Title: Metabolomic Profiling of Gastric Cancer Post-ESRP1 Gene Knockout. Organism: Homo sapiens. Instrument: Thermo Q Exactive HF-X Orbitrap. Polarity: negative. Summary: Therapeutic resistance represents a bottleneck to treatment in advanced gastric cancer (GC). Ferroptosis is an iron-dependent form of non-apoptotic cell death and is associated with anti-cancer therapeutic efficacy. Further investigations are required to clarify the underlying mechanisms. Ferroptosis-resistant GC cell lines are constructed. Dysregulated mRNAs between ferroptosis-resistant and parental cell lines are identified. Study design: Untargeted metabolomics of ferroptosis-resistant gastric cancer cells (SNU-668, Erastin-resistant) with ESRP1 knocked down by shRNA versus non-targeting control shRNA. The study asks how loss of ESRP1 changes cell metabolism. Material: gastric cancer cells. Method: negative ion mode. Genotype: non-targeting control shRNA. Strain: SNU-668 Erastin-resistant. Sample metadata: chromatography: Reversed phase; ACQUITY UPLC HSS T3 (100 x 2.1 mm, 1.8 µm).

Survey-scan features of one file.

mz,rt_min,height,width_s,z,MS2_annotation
94.9240,6.29,1.6e7,4,-,
102.9557,6.29,6.9e6,23,-,
325.1841,6.30,8.6e7,5,1,
452.2776,6.30,4.5e6,2,1,LPE 16:0; C21H44NO7P [M-H]-
116.9198,6.31,4.9e6,8,-,
478.2931,6.32,2.2e7,3,1,
121.9430,6.32,5.9e6,2,-,
82.9708,6.33,8.3e6,8,-,
119.9459,6.33,1.7e7,8,-,
89.0233,6.33,1.2e7,6,-,
355.1944,6.34,1.1e7,4,1,C19H31O4S-
116.9198,6.34,7.3e6,3,-,
597.3034,6.34,5.7e6,6,1,LPI 18:1; C27H51O12P [M-H]-
436.2825,6.36,3.4e7,3,1,C21H43NO6P-
530.3007,6.36,5.4e6,3,1,
327.2325,6.36,4.5e6,2,1,
540.3295,6.36,4.4e6,3,1,
339.1996,6.37,8.7e7,6,1,
462.2982,6.37,1.1e7,3,1,C23H46NO6P [M-H]-
556.3163,6.37,8.8e6,5,1,
506.3239,6.37,7.7e6,5,1,
388.2521,6.37,6.5e6,5,1,
509.2872,6.37,6.5e6,4,1,
566.3451,6.37,6.3e6,5,1,LPC 18:1; C26H52NO7P [M+HCOO]-
271.2278,6.38,5.0e7,3,1,
132.8991,6.39,6.4e6,4,-,
307.2042,6.39,4.2e6,3,1,
297.2431,6.40,2.6e7,3,1,
135.8938,6.40,1.1e7,17,-,
112.9845,6.40,7.5e6,4,-,
80.9157,6.40,6.6e6,11,-,
78.9177,6.40,5.2e6,5,-,
303.2326,6.40,5.2e6,2,1,
99.9249,6.41,8.0e6,2,-,
115.9197,6.42,8.2e7,55,1,
116.9275,6.42,2.6e7,61,-,
132.9224,6.42,1.8e7,55,-,
159.9747,6.42,1.3e7,55,1,
116.9197,6.42,1.0e7,3,-,
480.3086,6.42,9.2e6,3,1,
285.2433,6.42,6.5e6,3,1,
100.9325,6.43,1.9e7,9,-,
134.8937,6.44,9.9e7,17,-,
136.8906,6.44,3.3e7,16,-,
82.9708,6.44,8.9e6,2,-,
132.8992,6.44,5.5e6,10,-,
113.9251,6.44,4.3e6,23,-,
153.8677,6.45,3.8e7,33,-,
155.8647,6.45,2.4e7,31,-,
154.8678,6.45,5.1e6,15,-,
89.0233,6.46,9.8e6,2,-,
99.9249,6.47,8.0e6,4,-,
464.3136,6.48,6.8e6,3,1,C23H47NO6P-
299.2588,6.49,1.4e7,3,1,C18H35O3-
485.2816,6.50,1.6e7,6,1,
99.9247,6.50,9.3e6,11,-,
209.9484,6.50,5.7e6,13,-,
80.9157,6.51,6.5e6,4,-,
156.9801,6.51,5.7e6,55,-,
174.8387,6.51,5.4e6,6,-,
442.0892,6.51,4.2e6,4,1,
137.8908,6.51,4.1e6,16,-,
158.9746,6.52,1.1e8,55,1,
172.8416,6.52,5.3e6,7,-,
116.9198,6.53,1.0e7,7,1,
102.9557,6.53,8.5e6,12,-,
112.9845,6.53,8.7e6,5,-,
162.8382,6.54,2.6e7,14,-,
89.0233,6.57,9.3e6,2,-,
80.9738,6.57,3.1e7,10,-,
146.9650,6.58,9.0e7,20,-,
92.9269,6.58,3.0e7,13,-,
102.9557,6.58,1.0e7,5,-,
108.9009,6.60,6.0e6,14,-,
80.9157,6.65,7.3e6,10,-,
792.5305,6.65,4.0e6,6,-,
80.9738,6.69,3.2e7,7,-,
89.0233,6.72,8.3e6,4,-,
129.9747,6.72,4.1e6,15,-,
102.9557,6.73,9.5e6,2,-,
80.9157,6.75,7.3e6,4,-,
129.9747,6.75,4.0e6,4,-,
99.9247,6.76,7.3e6,8,-,
92.9269,6.77,2.4e7,2,-,
100.9325,6.80,1.6e7,4,-,
116.9199,6.80,7.7e6,2,-,
80.9738,6.83,3.4e7,5,-,
80.9157,6.83,7.9e6,8,-,
100.9325,6.84,1.7e7,3,-,
146.9650,6.84,9.6e7,4,-,
116.9198,6.84,8.8e6,3,-,
129.9747,6.84,4.8e6,4,-,
102.9557,6.86,1.1e7,8,-,
104.9528,6.87,4.0e6,7,-,
116.9198,6.88,9.0e6,4,-,
146.9650,6.89,1.1e8,3,-,
91.0026,6.89,2.3e7,29,-,
100.9325,6.89,1.7e7,3,-,
112.9845,6.89,1.3e7,28,-,
102.9557,6.89,1.2e7,3,-,
89.0233,6.89,7.1e6,31,-,
129.9748,6.89,5.4e6,6,-,
113.9252,6.89,4.1e6,11,-,
121.9430,6.90,1.3e7,30,-,
146.9650,6.92,1.1e8,5,-,
116.9198,6.93,8.5e6,3,-,
100.9325,6.96,1.8e7,5,-,
104.9528,6.96,4.6e6,12,-,
102.9557,6.97,1.2e7,7,-,
146.9650,7.01,1.1e8,3,-,
80.9738,7.01,3.5e7,10,-,
80.9157,7.01,8.5e6,5,-,
99.9248,7.01,8.0e6,5,-,
82.9708,7.02,1.5e7,23,-,
108.9009,7.03,6.5e6,10,-,
99.9247,7.04,8.8e6,9,-,
80.9159,7.04,6.8e6,4,-,
146.9650,7.08,1.2e8,4,-,
100.9325,7.08,1.8e7,18,-,
102.9557,7.08,1.2e7,7,-,
116.9198,7.08,9.3e6,4,-,
113.9252,7.08,4.1e6,19,-,
80.9157,7.12,8.0e6,5,-,
78.9178,7.12,7.2e6,50,-,
102.9557,7.15,1.3e7,2,-,
144.9225,7.15,6.9e6,35,-,
104.9528,7.16,4.7e6,8,-,
102.9557,7.17,1.4e7,1,-,
99.9247,7.17,9.2e6,7,-,
129.9748,7.17,5.6e6,4,-,
146.9650,7.19,1.2e8,7,-,
80.9738,7.19,3.5e7,3,-,
92.9269,7.20,3.6e7,26,-,
112.9848,7.20,6.1e6,2,-,
80.9738,7.23,3.6e7,3,-,
135.9199,7.23,5.3e6,23,-,
146.9650,7.24,1.2e8,5,1,
121.9430,7.24,1.6e7,24,-,
102.9557,7.24,1.5e7,8,-,
104.9528,7.24,5.2e6,3,-,
108.9009,7.25,1.0e7,2,-,
119.9459,7.26,4.5e7,51,-,
92.9269,7.26,4.3e7,4,-,
96.9210,7.26,5.3e6,7,-,
91.0026,7.27,1.5e7,2,-,
162.9390,7.27,4.2e6,36,-,
80.9738,7.28,4.2e7,8,-,
94.9240,7.28,2.9e7,35,-,
82.9708,7.29,1.8e7,20,-,
110.8978,7.29,8.9e6,9,-,
108.9009,7.30,1.3e7,4,-,
80.9159,7.30,8.4e6,2,-,
135.9199,7.31,7.2e6,5,-,
80.9157,7.32,9.9e6,3,-,
78.9178,7.32,8.3e6,3,-,
296.9101,7.32,6.6e6,3,1,
124.9830,7.32,5.3e6,2,-,
209.9485,7.33,7.3e8,3,1,
197.8073,7.33,3.1e8,3,1,
195.8103,7.33,2.4e8,3,1,
201.8014,7.33,3.5e7,3,-,
193.8149,7.33,1.5e7,3,-,
241.7575,7.33,8.4e6,2,-,
207.8107,7.33,7.9e6,2,-,
243.7548,7.33,6.3e6,2,-,
211.8050,7.33,5.3e6,2,-,
239.7600,7.33,5.0e6,2,-,
172.8416,7.34,4.1e7,3,-,
174.8387,7.34,3.7e7,3,-,
176.8358,7.34,1.2e7,3,1,
228.8771,7.34,6.2e6,3,-,
313.9004,7.34,5.7e6,3,-,
173.8418,7.34,5.5e6,3,-,
175.8390,7.34,4.8e6,2,-,
153.8677,7.35,5.3e7,6,-,
155.8647,7.35,3.4e7,6,-,
303.8715,7.35,2.1e7,3,1,
192.9582,7.35,1.5e7,6,1,
154.8678,7.35,6.7e6,3,-,
290.8758,7.35,6.7e6,5,1,
307.8657,7.35,6.2e6,3,1,
157.8618,7.35,5.0e6,9,-,
226.8791,7.35,4.6e6,3,-,
282.8549,7.35,4.4e6,3,-,
182.9294,7.35,3.8e8,6,1,
160.8411,7.35,4.3e7,4,-,
162.8382,7.35,4.0e7,5,1,
286.8814,7.35,1.8e7,5,1,
278.8497,7.36,5.9e7,5,1,
276.8525,7.36,4.7e7,5,1,
186.9239,7.36,1.6e7,6,-,
141.9178,7.36,1.3e7,8,-,
152.9721,7.36,8.0e6,10,-,
282.8441,7.36,6.4e6,4,-,
265.8540,7.36,5.9e6,5,-,
340.7890,7.36,5.4e6,5,-,
94.9300,7.36,4.5e6,7,-,
142.9143,7.37,2.8e7,7,1,
262.8603,7.37,1.1e7,6,-,
372.7720,7.37,8.5e6,4,1,
